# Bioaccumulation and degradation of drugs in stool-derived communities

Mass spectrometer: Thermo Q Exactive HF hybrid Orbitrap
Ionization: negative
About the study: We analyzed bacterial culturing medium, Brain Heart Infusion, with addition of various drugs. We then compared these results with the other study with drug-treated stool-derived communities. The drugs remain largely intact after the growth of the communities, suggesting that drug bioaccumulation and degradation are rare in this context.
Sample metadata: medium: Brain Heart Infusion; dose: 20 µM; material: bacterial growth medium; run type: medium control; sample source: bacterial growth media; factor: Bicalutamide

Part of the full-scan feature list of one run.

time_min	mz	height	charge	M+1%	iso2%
1.59	301.012	1.5e5	-	-	-
1.59	239.015	1.5e5	-	-	-
1.59	257.006	1.5e5	-	-	-
1.59	278.100	1.4e5	-	-	-
1.59	188.998	1.4e5	-	-	-
1.59	129.038	1.4e5	-	-	-
1.59	204.993	1.3e5	-	-	-
1.59	61.987	7.1e5	-	-	-
1.59	236.056	6.0e5	1	14	-
1.59	321.109	3.3e5	1	29	-
1.59	470.160	2.9e5	-	-	-
1.59	257.114	2.4e5	-	-	-
1.59	292.104	2.0e5	-	-	-
1.59	302.092	1.9e5	-	-	-
1.59	363.089	1.4e5	-	-	-
1.60	134.017	1.5e6	-	-	-
1.60	222.063	4.4e5	-	-	-
1.60	500.225	2.3e5	-	-	-
1.60	147.026	2.3e5	-	-	-
1.60	364.146	1.7e5	-	-	-
1.60	381.116	1.5e5	-	-	-
1.60	349.013	1.5e5	-	-	-
1.60	286.061	1.4e5	-	-	-
1.60	330.052	1.4e5	-	-	-
1.60	283.021	1.3e5	-	-	-
1.60	410.134	1.3e5	-	-	-
1.61	247.063	9.9e5	1	12	-
1.61	177.022	7.9e5	-	-	-
1.61	101.024	7.2e5	-	-	-
1.61	393.134	6.5e5	1	19	-
1.61	268.105	5.9e5	-	-	-
1.61	218.960	5.9e5	-	-	-
1.61	569.303	5.7e5	-	-	-
1.61	362.165	4.9e5	-	-	-
1.61	362.149	4.6e5	-	-	-
1.61	233.028	4.2e5	-	-	-
1.61	389.168	3.6e5	-	-	-
1.61	241.046	3.4e5	-	-	-
1.61	134.037	3.3e5	-	-	-
1.61	253.093	3.3e5	-	-	-
